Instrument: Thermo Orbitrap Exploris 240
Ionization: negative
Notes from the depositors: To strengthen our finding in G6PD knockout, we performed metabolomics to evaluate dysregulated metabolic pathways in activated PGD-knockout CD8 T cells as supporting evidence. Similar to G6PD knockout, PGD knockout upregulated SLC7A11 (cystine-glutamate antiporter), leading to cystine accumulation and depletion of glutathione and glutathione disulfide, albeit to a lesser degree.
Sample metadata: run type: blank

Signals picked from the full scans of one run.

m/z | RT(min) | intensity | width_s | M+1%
227.093 | 6.87 | 7.7e3 | 20 | -
201.150 | 6.87 | 7.1e3 | 7 | -
241.145 | 6.87 | 6.8e3 | 11 | -
215.129 | 6.87 | 5.5e3 | 56 | -
283.119 | 6.87 | 5.3e3 | 17 | -
241.046 | 6.87 | 5.3e3 | 56 | -
247.155 | 6.87 | 5.2e3 | 7 | -
183.066 | 6.87 | 5.1e3 | 29 | -
167.071 | 6.87 | 5.0e3 | 20 | -
256.156 | 6.87 | 4.9e3 | 7 | -
329.161 | 6.87 | 4.7e3 | 16 | -
132.929 | 6.87 | 4.7e3 | 99 | -
343.175 | 6.87 | 4.3e3 | 7 | -
271.192 | 6.87 | 4.2e3 | 8 | -
127.076 | 6.87 | 4.0e3 | 65 | -
181.087 | 6.87 | 3.4e3 | 9 | -
259.119 | 6.90 | 7.7e4 | 14 | 10
171.103 | 6.90 | 7.0e4 | 16 | -
215.093 | 6.90 | 2.9e4 | 10 | -
317.161 | 6.90 | 2.7e4 | 18 | -
213.077 | 6.90 | 2.0e4 | 20 | -
273.135 | 6.90 | 1.9e4 | 24 | -
232.069 | 6.90 | 1.7e4 | 7 | -
245.140 | 6.90 | 1.6e4 | 10 | -
189.113 | 6.90 | 1.2e4 | 13 | -
169.850 | 6.90 | 1.1e4 | 14 | -
301.166 | 6.90 | 1.1e4 | 12 | -
229.145 | 6.90 | 1.0e4 | 24 | -
295.086 | 6.90 | 1.0e4 | 12 | -
173.118 | 6.90 | 1.0e4 | 10 | -
375.202 | 6.90 | 1.0e4 | 18 | -
335.172 | 6.90 | 9.7e3 | 33 | -
187.134 | 6.90 | 9.6e3 | 10 | -
227.129 | 6.90 | 9.3e3 | 14 | -
285.135 | 6.90 | 8.4e3 | 18 | -
331.177 | 6.90 | 8.4e3 | 24 | -
257.140 | 6.90 | 7.8e3 | 11 | -
255.088 | 6.90 | 7.6e3 | 33 | -
167.852 | 6.90 | 7.4e3 | 25 | -
229.108 | 6.90 | 7.3e3 | 10 | -
299.150 | 6.90 | 7.3e3 | 16 | -
197.082 | 6.90 | 6.9e3 | 33 | -
173.045 | 6.90 | 6.6e3 | 76 | -
241.108 | 6.90 | 6.0e3 | 24 | -
257.103 | 6.90 | 5.6e3 | 18 | -
171.958 | 6.90 | 5.4e3 | 82 | -
213.113 | 6.90 | 5.2e3 | 22 | -
199.061 | 6.90 | 5.1e3 | 18 | -
373.186 | 6.90 | 5.0e3 | 20 | -
245.103 | 6.90 | 4.8e3 | 20 | -
182.811 | 6.90 | 4.8e3 | 115 | -
243.160 | 6.90 | 4.7e3 | 17 | -
319.177 | 6.90 | 4.6e3 | 8 | -
255.124 | 6.90 | 4.6e3 | 11 | -
359.206 | 6.90 | 4.6e3 | 7 | -
269.140 | 6.90 | 4.2e3 | 21 | -
243.088 | 6.90 | 3.5e3 | 18 | -
277.130 | 6.92 | 6.2e4 | 12 | 12
243.124 | 6.92 | 3.3e4 | 12 | -
242.104 | 6.92 | 1.6e4 | 12 | -
185.046 | 6.92 | 1.2e4 | 107 | -
241.119 | 6.92 | 1.0e4 | 10 | -
224.093 | 6.92 | 6.4e3 | 14 | -
231.124 | 6.92 | 5.3e3 | 35 | -
247.119 | 6.92 | 5.1e3 | 14 | -
72.993 | 6.92 | 5.1e3 | 45 | -
114.980 | 6.92 | 4.0e3 | 33 | -
349.186 | 6.92 | 3.7e3 | 12 | -
355.872 | 6.92 | 3.6e3 | 14 | -
222.915 | 6.95 | 2.2e4 | 80 | -
261.135 | 6.95 | 9.5e3 | 24 | -
275.150 | 6.95 | 7.1e3 | 115 | -
144.067 | 6.95 | 6.5e3 | 35 | -
344.875 | 6.95 | 4.8e3 | 11 | -
276.943 | 6.95 | 4.5e3 | 36 | -
244.119 | 6.95 | 3.6e3 | 26 | -
239.077 | 6.95 | 3.6e3 | 18 | -
142.051 | 6.95 | 2.9e3 | 20 | -
277.166 | 6.98 | 1.2e4 | 16 | -
141.013 | 6.98 | 1.2e4 | 14 | -
141.014 | 6.98 | 1.2e4 | 27 | -
201.077 | 6.98 | 1.1e4 | 31 | -
228.161 | 6.98 | 7.2e3 | 7 | -
370.889 | 6.98 | 5.3e3 | 47 | -
201.855 | 6.98 | 4.7e3 | 28 | -
84.009 | 6.98 | 4.6e3 | 16 | -
283.907 | 6.98 | 4.1e3 | 11 | -
168.067 | 6.98 | 3.6e3 | 20 | -
197.155 | 6.98 | 2.9e3 | 18 | -
198.991 | 6.98 | 2.7e3 | 13 | -
270.943 | 7.00 | 8.8e4 | 107 | 4
159.015 | 7.00 | 1.9e4 | 39 | -
394.850 | 7.00 | 1.0e4 | 72 | -
217.108 | 7.00 | 9.4e3 | 45 | -
230.924 | 7.00 | 5.7e3 | 47 | -
346.927 | 7.00 | 5.5e3 | 42 | -
268.131 | 7.00 | 5.4e3 | 33 | -
291.895 | 7.00 | 5.3e3 | 82 | -
272.935 | 7.00 | 5.1e3 | 24 | -
156.001 | 7.00 | 4.6e3 | 26 | -
418.865 | 7.00 | 3.9e3 | 16 | -
169.051 | 7.00 | 3.2e3 | 14 | -
100.004 | 7.03 | 4.8e4 | 12 | -
179.038 | 7.03 | 3.5e4 | 35 | -
286.974 | 7.03 | 3.2e4 | 41 | -
132.982 | 7.03 | 1.2e4 | 35 | -
328.985 | 7.03 | 1.1e4 | 40 | -
232.979 | 7.03 | 8.3e3 | 41 | -
392.937 | 7.03 | 8.2e3 | 43 | -
139.038 | 7.03 | 8.1e3 | 39 | -
256.996 | 7.03 | 7.1e3 | 32 | -
322.968 | 7.03 | 4.7e3 | 33 | -
408.911 | 7.03 | 3.8e3 | 34 | -
220.996 | 7.03 | 3.5e3 | 15 | -
406.868 | 7.03 | 3.2e3 | 26 | -
116.044 | 7.03 | 2.7e3 | 13 | -
174.993 | 7.07 | 6.8e4 | 28 | -
156.991 | 7.07 | 4.6e4 | 45 | -
220.945 | 7.07 | 2.6e4 | 53 | -
202.026 | 7.07 | 2.4e4 | 24 | -
352.944 | 7.07 | 1.8e4 | 43 | -
219.124 | 7.07 | 1.8e4 | 27 | -
236.992 | 7.07 | 7.3e3 | 22 | -
302.948 | 7.07 | 7.2e3 | 40 | -
264.979 | 7.07 | 7.0e3 | 43 | -
368.918 | 7.07 | 6.8e3 | 39 | -
199.007 | 7.07 | 5.1e3 | 40 | -
458.909 | 7.07 | 4.9e3 | 43 | -
328.933 | 7.07 | 4.2e3 | 42 | -
434.842 | 7.07 | 4.1e3 | 13 | -
227.005 | 7.07 | 4.0e3 | 28 | -
221.067 | 7.07 | 3.9e3 | 31 | -
410.824 | 7.07 | 3.8e3 | 11 | -
246.981 | 7.10 | 5.7e4 | 41 | -
314.946 | 7.10 | 1.8e4 | 28 | -
240.966 | 7.10 | 1.6e4 | 34 | -
280.957 | 7.10 | 1.3e4 | 47 | -
283.029 | 7.10 | 1.0e4 | 27 | -
241.018 | 7.10 | 7.6e3 | 36 | -
113.024 | 7.10 | 6.7e3 | 70 | -
149.061 | 7.10 | 4.0e3 | 34 | -
278.934 | 7.10 | 3.5e3 | 17 | -
223.002 | 7.10 | 2.9e3 | 9 | -
238.969 | 7.13 | 1.2e4 | 30 | -
141.014 | 7.13 | 9.5e3 | 19 | -
352.893 | 7.13 | 6.4e3 | 76 | -
306.990 | 7.13 | 5.1e3 | 40 | -
434.948 | 7.13 | 4.7e3 | 32 | -
241.145 | 7.13 | 3.1e3 | 10 | -
241.969 | 7.16 | 5.0e4 | 29 | 6
236.879 | 7.16 | 2.3e4 | 28 | -
170.082 | 7.16 | 1.5e4 | 33 | -
235.974 | 7.16 | 8.9e3 | 29 | -
282.899 | 7.16 | 7.9e3 | 59 | -
194.961 | 7.16 | 7.3e3 | 41 | -
211.884 | 7.16 | 4.8e3 | 19 | -
215.916 | 7.16 | 4.6e3 | 56 | -
223.919 | 7.16 | 4.5e3 | 52 | -
356.970 | 7.16 | 4.3e3 | 25 | -
183.926 | 7.16 | 4.0e3 | 17 | -
258.937 | 7.16 | 3.7e3 | 28 | -
221.921 | 7.16 | 3.1e3 | 12 | -
247.843 | 7.19 | 9.1e4 | 124 | -
146.966 | 7.19 | 5.4e4 | 35 | -
238.878 | 7.19 | 2.0e4 | 37 | -
192.965 | 7.19 | 2.0e4 | 39 | -
223.020 | 7.19 | 1.4e4 | 36 | -
316.979 | 7.19 | 7.1e3 | 23 | -
322.891 | 7.19 | 6.1e3 | 33 | -
364.900 | 7.19 | 5.9e3 | 42 | -
278.001 | 7.19 | 5.2e3 | 188 | -
263.932 | 7.19 | 5.0e3 | 33 | -
214.958 | 7.19 | 4.7e3 | 78 | -
196.984 | 7.19 | 4.7e3 | 47 | -
324.970 | 7.19 | 4.5e3 | 17 | -
203.853 | 7.19 | 4.2e3 | 31 | -
213.882 | 7.19 | 4.1e3 | 15 | -
329.884 | 7.19 | 4.1e3 | 43 | -
345.933 | 7.19 | 3.3e3 | 12 | -
234.158 | 7.19 | 2.8e3 | 23 | -
98.025 | 7.23 | 8.3e4 | 15 | -
207.945 | 7.23 | 1.2e4 | 51 | -
274.969 | 7.23 | 5.5e3 | 36 | -
249.956 | 7.23 | 4.5e3 | 27 | -
141.012 | 7.23 | 4.4e3 | 17 | -
161.885 | 7.23 | 4.4e3 | 13 | -
251.839 | 7.23 | 4.2e3 | 24 | -
202.955 | 7.23 | 4.0e3 | 17 | -
265.930 | 7.23 | 3.9e3 | 25 | -
323.021 | 7.23 | 3.3e3 | 23 | -
282.959 | 7.23 | 3.0e3 | 19 | -
273.917 | 7.26 | 9.9e3 | 48 | -
298.930 | 7.26 | 6.2e3 | 42 | -
313.910 | 7.26 | 5.2e3 | 47 | -
369.895 | 7.26 | 3.6e3 | 27 | -
132.944 | 7.26 | 3.5e3 | 31 | -
236.979 | 7.26 | 3.4e3 | 12 | -
197.960 | 7.26 | 3.0e3 | 10 | -
371.893 | 7.26 | 3.0e3 | 17 | -
224.068 | 7.29 | 1.0e4 | 14 | -
